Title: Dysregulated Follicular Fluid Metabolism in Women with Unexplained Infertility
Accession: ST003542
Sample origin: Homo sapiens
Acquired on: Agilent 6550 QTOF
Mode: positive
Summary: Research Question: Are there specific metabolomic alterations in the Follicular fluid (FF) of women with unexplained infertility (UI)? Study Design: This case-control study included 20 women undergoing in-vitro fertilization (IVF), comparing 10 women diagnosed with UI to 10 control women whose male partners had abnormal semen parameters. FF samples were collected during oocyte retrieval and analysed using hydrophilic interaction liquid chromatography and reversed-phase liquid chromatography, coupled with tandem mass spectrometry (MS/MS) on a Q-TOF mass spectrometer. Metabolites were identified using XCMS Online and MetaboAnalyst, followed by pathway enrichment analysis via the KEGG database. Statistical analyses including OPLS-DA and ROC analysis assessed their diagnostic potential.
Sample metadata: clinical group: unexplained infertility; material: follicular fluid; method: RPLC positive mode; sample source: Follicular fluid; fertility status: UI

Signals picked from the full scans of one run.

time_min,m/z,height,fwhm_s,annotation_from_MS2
4.99,241.1511,8.8e4,12,
4.99,125.1048,7.8e4,15,
4.99,246.1660,7.6e4,20,
4.99,257.1137,4.9e4,44,
4.99,102.1260,4.6e4,20,
5.04,305.1527,1.2e5,12,
5.04,207.1070,7.0e4,15,
5.04,283.1709,6.2e4,16,
5.04,300.1972,3.2e4,16,
5.04,244.1866,3.1e4,16,
5.04,236.1375,3.0e4,20,
5.08,400.0727,4.1e6,24,
5.08,316.2079,1.2e6,16,C16H30NO5+
5.08,441.3267,1.7e5,15,
5.08,221.1665,9.5e4,13,
5.14,289.1571,9.3e4,21,
5.14,422.0528,5.7e4,16,
5.20,384.0787,8.9e6,22,
5.20,200.0348,3.7e6,22,
5.20,138.0527,2.5e6,18,
5.20,152.0684,5.8e5,18,
5.20,789.1316,4.9e5,13,
5.20,406.0597,4.7e5,18,
5.20,153.0760,4.5e5,18,
5.20,216.0659,4.5e5,18,
5.20,110.0584,2.1e5,22,
5.20,122.0580,1.9e5,18,
5.20,805.1256,1.4e5,16,
5.20,217.1666,9.4e4,21,
5.20,136.0372,7.4e4,18,
5.20,107.0712,6.5e4,18,
5.20,168.0630,6.2e4,22,
5.20,124.0738,5.2e4,18,
5.20,825.0910,4.2e4,13,
5.20,182.0239,3.6e4,22,
5.20,106.0633,3.5e4,22,
5.20,108.0424,3.4e4,22,
5.20,185.0503,3.3e4,22,
5.20,154.0471,3.2e4,18,
5.20,123.0644,2.9e4,22,
5.24,416.2225,2.4e5,16,
5.24,303.1379,3.9e4,18,
5.24,201.0720,3.0e4,19,
5.24,273.1630,2.9e4,19,
5.30,170.1150,3.6e5,15,
5.30,130.1566,4.8e4,25,
5.30,289.1387,4.0e4,21,
5.30,297.1862,2.6e4,13,
5.34,329.1313,1.3e5,40,
5.34,229.1186,7.8e4,44,
5.34,319.1677,5.9e4,21,
5.34,275.1241,5.4e4,37,
5.34,211.1082,3.4e4,44,
5.34,183.1136,2.9e4,44,
5.41,303.1728,4.9e4,13,
5.41,393.0770,3.5e4,21,
5.41,194.1142,2.6e4,28,
5.45,485.3530,1.1e6,15,
5.45,243.1798,4.8e5,15,
5.45,521.3291,4.6e5,15,
5.45,344.2232,1.0e5,15,
5.45,349.1783,8.9e4,15,
5.45,309.1267,7.3e4,21,
5.45,317.1542,6.4e4,17,
5.45,327.1966,6.0e4,15,
5.45,302.1915,5.5e4,15,
5.45,416.0666,3.8e4,17,
5.45,227.1236,2.8e4,51,
5.50,333.1837,7.4e4,15,
5.50,255.1187,4.6e4,51,
5.50,260.1817,4.6e4,15,
5.50,372.0691,3.4e4,15,
5.55,238.0962,1.1e6,15,
5.55,311.1422,1.5e5,20,
5.55,109.0994,1.0e5,24,
5.55,207.0539,7.9e4,15,
5.55,257.1341,7.4e4,20,
5.55,169.1193,5.8e4,24,
5.55,137.0936,5.8e4,24,
5.55,229.1389,5.3e4,20,
5.55,334.2171,5.0e4,24,
5.55,197.1136,4.4e4,24,
5.55,311.2002,3.7e4,15,
5.55,306.1866,3.0e4,20,
5.55,460.2476,3.0e4,18,
5.59,336.1113,1.7e6,18,
5.59,291.1186,3.2e5,15,
5.59,125.0132,2.1e5,15,
5.59,313.1000,7.1e4,18,
5.59,220.0852,6.0e4,15,
5.59,310.1968,5.8e4,21,
5.59,231.0978,5.7e4,18,
5.59,308.1457,5.3e4,15,
5.59,179.0606,3.3e4,15,
5.59,173.0568,3.0e4,21,
5.65,368.0828,3.9e6,21,C16H16F2N3O3S+
5.65,414.0868,5.3e4,41,
5.70,340.2551,3.4e5,12,
5.70,334.1743,6.2e4,12,
5.70,585.3668,5.3e4,18,
5.70,362.2357,4.4e4,15,
5.70,347.1999,4.2e4,12,
5.70,385.3118,2.9e4,12,
5.70,358.2377,2.8e4,15,
5.74,387.1758,5.5e5,30,
5.74,331.2048,1.5e5,16,
5.74,248.2183,1.3e5,16,
5.74,286.1972,1.1e5,19,
5.74,309.2225,4.6e4,16,
5.74,106.0841,4.2e4,16,
5.74,360.2328,4.2e4,19,
5.74,332.2034,3.5e4,39,
5.79,432.2330,4.2e5,30,
5.79,105.0682,2.0e5,30,
5.79,424.1081,1.5e5,17,
5.79,404.2016,9.2e4,26,C22H30NO6+
5.79,409.1564,7.9e4,30,
5.79,418.2183,3.8e4,24,
5.79,425.1189,2.7e4,15,
5.85,388.2493,1.6e5,12,
5.85,393.2040,6.7e4,12,
5.85,218.2078,4.8e4,21,
5.85,371.2227,4.1e4,12,
5.85,372.2532,4.0e4,15,
5.85,377.2086,3.4e4,18,
5.90,323.1426,4.5e5,21,
5.90,269.1347,2.4e5,21,
5.90,346.2177,2.3e5,21,
5.90,135.0781,2.0e5,24,
5.90,294.1560,2.0e5,15,
5.90,241.1398,1.6e5,21,
5.90,107.0838,1.3e5,24,
5.90,163.0725,1.2e5,24,
5.90,181.1193,9.8e4,24,
5.90,301.1602,9.7e4,24,
5.90,209.1139,9.5e4,24,
5.90,318.1864,7.7e4,24,
5.90,167.1036,3.8e4,51,
5.90,191.1031,3.6e4,30,
5.90,177.0868,2.9e4,21,
5.90,305.1338,2.7e4,51,
5.94,195.0987,6.6e4,26,
5.94,121.0628,3.0e4,45,
5.99,130.1571,8.5e5,15,
5.99,430.2380,2.4e5,15,
5.99,225.0873,3.6e4,30,
5.99,391.2227,2.7e4,15,
6.10,243.0981,2.2e5,24,
6.10,329.1315,2.1e5,24,
6.10,275.1244,1.7e5,24,
6.10,288.2127,1.4e5,18,
6.10,352.2066,8.6e4,24,
6.10,215.1033,7.1e4,24,
6.10,105.0319,6.4e4,30,
6.10,169.0984,4.1e4,27,
6.10,529.3774,3.7e4,13,
6.10,307.1508,3.5e4,27,
6.10,265.1914,2.9e4,13,
6.14,314.2280,1.3e5,25,
6.14,437.2295,5.5e4,9,
6.14,416.2789,3.4e4,16,
6.20,389.2461,2.6e5,16,
6.20,246.2390,1.0e5,32,
6.20,384.2898,7.9e4,13,
6.20,229.0823,5.2e4,25,
6.20,201.0877,3.0e4,28,
6.25,366.0690,1.1e7,45,C16H14F2N3O3S+
6.25,300.1952,4.8e4,19,
6.31,158.1514,2.5e5,24,
6.31,279.0895,1.4e5,24,
6.31,364.0512,1.1e5,41,
6.35,453.3376,1.5e5,12,
6.35,599.3829,1.0e5,24,
6.35,475.3189,6.2e4,12,
6.35,313.2115,3.7e4,29,
6.40,331.2226,1.8e6,29,
6.40,333.2351,1.0e5,23,
6.40,384.7668,3.0e4,23,
6.45,476.3013,1.7e5,8,
6.45,481.2553,4.5e4,11,
6.49,316.2439,2.1e5,21,
6.49,404.2227,1.9e5,24,
6.49,355.1704,1.2e5,27,
6.49,228.2287,1.1e5,24,
6.49,289.2122,5.4e4,22,
6.49,295.1498,2.8e4,51,
6.54,409.1776,1.5e5,27,
6.54,177.1245,1.3e5,27,
6.54,237.1450,4.2e4,27,
6.54,159.1139,3.2e4,61,
6.59,434.2701,5.8e5,27,
6.59,406.2389,5.0e5,27,
6.59,411.1941,4.5e5,27,
6.59,432.2476,3.3e5,17,
6.59,357.1863,3.0e5,27,
6.59,329.1922,1.3e5,27,
6.59,265.1397,1.3e5,27,
6.59,205.1192,1.1e5,27,
6.59,389.2116,8.1e4,27,
6.59,447.2838,7.1e4,13,
6.59,442.3314,6.9e4,15,
6.59,297.1653,6.0e4,27,
6.59,420.2524,5.2e4,39,
6.59,471.3000,4.7e4,24,
6.59,425.3048,3.3e4,15,
6.63,322.1974,3.1e5,31,
6.63,422.0925,1.4e5,29,
6.63,387.1898,1.0e5,29,
6.63,163.1088,4.4e4,29,
6.63,230.2442,3.6e4,26,
6.63,149.0934,3.1e4,37,
6.67,274.2709,8.4e5,26,
6.67,245.1498,7.5e4,34,
6.71,460.2644,1.5e6,41,
6.71,143.0832,2.0e5,39,
6.71,520.3254,1.4e5,10,
6.71,195.1136,3.1e4,46,
6.71,525.2809,3.1e4,12,
6.71,103.0525,2.9e4,44,
6.75,415.2068,2.7e6,34,
6.75,119.0839,6.2e5,38,
6.75,128.0601,4.5e5,44,
6.75,432.2385,3.6e5,20,
6.75,155.0830,1.6e5,33,
6.75,342.2588,5.2e4,33,
6.75,336.2120,3.9e4,38,
6.80,437.1889,4.5e5,36,
6.80,350.2282,4.3e5,36,
6.80,213.1244,3.5e5,33,
6.80,185.1295,1.1e5,33,
6.80,181.0982,7.3e4,39,
6.80,281.1346,4.9e4,36,
6.80,453.1616,4.7e4,34,
6.80,117.0680,3.7e4,61,
6.80,566.4197,3.0e4,11,
6.83,305.1712,1.1e6,31,
6.83,241.1194,5.0e5,33,
6.83,273.1451,4.8e5,33,
6.89,286.1405,6.4e5,31,
6.89,418.2385,3.4e5,26,
6.89,157.0987,2.8e5,33,
6.89,141.0677,1.5e5,38,
6.89,115.0523,1.5e5,57,
6.89,259.1291,1.3e5,33,
6.89,142.0750,1.0e5,36,
6.89,203.1036,9.9e4,38,
6.89,175.1088,9.5e4,42,
6.89,129.0663,9.1e4,41,
6.89,401.2114,8.4e4,26,
6.89,263.1241,5.6e4,47,
6.89,371.1997,3.7e4,31,
6.89,147.1142,2.9e4,50,
6.92,327.1533,7.8e5,36,
6.92,446.2693,5.2e5,28,
6.92,423.1939,4.0e5,26,
6.92,199.1090,2.4e5,33,
6.92,369.1860,2.4e5,23,
6.92,341.1911,1.2e5,23,
6.92,171.1141,9.0e4,36,
6.92,171.0776,5.7e4,36,
6.92,448.2824,5.5e4,33,
6.92,425.2077,4.0e4,26,
6.92,309.1647,3.9e4,28,
6.92,185.0930,3.8e4,58,
6.92,161.0934,3.8e4,47,
6.92,277.1393,3.6e4,28,
6.92,235.1294,2.8e4,62,
6.96,227.1036,3.5e5,31,
6.96,564.3516,1.0e5,10,
6.96,490.3136,3.9e4,10,
7.00,159.0776,5.0e4,39,
7.05,288.2860,4.7e5,29,
7.05,343.1497,1.3e5,29,
7.05,492.2742,1.2e5,26,
7.05,497.2292,8.9e4,26,
7.05,429.1831,8.9e4,32,
7.05,443.2206,7.2e4,57,
7.05,333.1417,3.8e4,34,
7.05,318.2949,3.7e4,26,
7.05,351.1749,2.7e4,77,
7.05,244.2596,2.6e4,31,
7.10,317.2420,6.7e5,38,
7.10,520.3060,1.7e5,32,
7.10,452.2583,1.1e5,29,
7.14,344.2746,9.6e4,26,
7.14,368.2742,7.2e4,29,
7.18,315.2293,9.9e6,43,C21H31O2+
7.18,297.2169,1.4e5,41,
7.18,608.3773,7.4e4,11,
7.18,109.0631,3.7e4,41,
7.23,268.2593,3.8e4,36,
7.23,538.2942,3.2e4,59,
7.28,301.1373,2.3e5,30,
7.28,385.2173,4.8e4,33,
7.32,149.0208,1.2e5,36,
7.32,279.1542,9.4e4,36,
7.32,439.2257,9.0e4,33,
7.32,324.2118,4.4e4,33,
7.32,428.3095,3.9e4,25,
7.32,205.0838,3.1e4,33,
7.32,357.2210,2.8e4,39,
7.36,609.2743,1.4e6,31,C33H41N2O9+
7.41,462.2994,1.8e5,36,
7.41,578.3658,5.0e4,11,
7.41,652.4029,4.3e4,11,
7.46,441.2081,2.6e4,48,
7.51,532.3055,3.1e5,33,
7.51,302.3012,2.5e5,36,
7.51,504.2744,2.0e5,31,
7.51,509.2298,1.3e5,31,
7.51,370.2899,1.1e5,36,
7.51,413.1890,6.0e4,46,
7.51,412.2803,5.6e4,17,
7.51,329.1691,5.5e4,59,
7.55,534.3216,8.9e5,30,
7.55,506.2907,6.0e5,30,
7.55,511.2458,3.9e5,30,
7.55,457.2370,1.7e5,33,
7.55,361.1956,6.2e4,43,
7.55,251.1395,4.5e4,38,
7.55,279.1337,4.3e4,61,
7.55,489.2620,4.0e4,33,
7.55,512.3270,4.0e4,33,
7.55,365.1901,3.8e4,33,
7.55,383.2011,3.0e4,57,
7.55,393.2210,2.7e4,56,
7.60,410.2479,6.5e4,46,
7.60,429.2396,5.8e4,28,
7.60,622.3899,4.2e4,11,
7.60,231.1341,3.9e4,80,
7.60,291.1539,3.2e4,46,
7.60,408.2321,3.2e4,62,
7.60,312.1561,2.7e4,46,
7.65,438.2790,1.4e5,48,
7.65,415.3140,5.7e4,46,
7.65,397.2172,5.2e4,33,
7.65,347.1786,3.0e4,51,
7.69,474.2999,1.1e5,27,
7.69,301.1744,4.9e4,37,
7.69,455.3067,4.3e4,38,
7.69,287.1530,3.6e4,26,
7.69,378.2581,2.9e4,30,
7.74,333.2011,8.2e4,35,
7.74,300.2851,4.2e4,37,
7.74,269.1490,3.8e4,51,
7.74,241.1539,2.6e4,53,
7.78,436.2638,1.2e5,51,
7.78,525.2618,6.9e4,27,
7.78,451.2261,6.8e4,37,
7.78,383.2521,5.9e4,40,
7.78,471.2519,5.8e4,34,
7.78,443.2552,3.3e4,29,
7.78,379.2033,3.1e4,29,
7.82,150.1254,7.0e4,16,
7.82,666.4178,3.0e4,11,
7.87,546.3217,7.7e5,29,
7.87,518.2907,4.7e5,26,
7.87,422.2488,4.4e5,29,
7.87,523.2457,3.0e5,26,
7.87,469.2374,1.2e5,29,
7.87,455.2225,7.7e4,48,
7.87,355.1857,6.3e4,63,
7.87,441.2401,5.0e4,29,
7.87,501.2585,4.8e4,29,
7.87,363.1758,3.2e4,42,
7.91,450.2801,1.1e6,31,
7.91,405.2228,6.5e5,31,
7.91,427.2052,6.2e5,31,
7.91,341.1710,5.7e5,31,
7.91,373.1963,3.5e5,31,
7.91,592.3262,3.2e5,26,
7.91,281.1495,1.2e5,31,
7.91,597.2809,1.1e5,26,
7.91,359.1804,8.9e4,45,
7.91,313.1745,7.2e4,33,
7.91,267.1338,7.1e4,36,
7.91,249.1238,6.7e4,34,
7.91,277.1190,6.2e4,34,
7.91,235.1441,5.6e4,33,
7.91,309.1442,5.6e4,36,
7.91,323.1604,5.4e4,31,
7.91,193.0977,3.0e4,57,
7.91,179.0823,2.8e4,62,
7.91,395.2011,2.7e4,32,
7.91,480.2884,2.7e4,34,
7.91,178.0745,2.6e4,57,
7.91,221.1282,2.6e4,39,
7.91,183.1138,2.6e4,77,
7.95,620.3572,4.0e5,39,
7.95,253.1540,4.9e4,33,
7.95,165.0670,4.4e4,121,
7.95,263.1393,4.4e4,36,
7.95,401.2652,3.7e4,41,
7.95,239.1390,3.6e4,33,
7.95,207.1137,3.2e4,49,
7.95,456.2662,3.1e4,36,
7.95,295.1288,2.8e4,39,
7.95,153.0681,2.6e4,123,
8.00,524.2735,6.3e4,28,
8.00,556.3186,3.8e4,62,
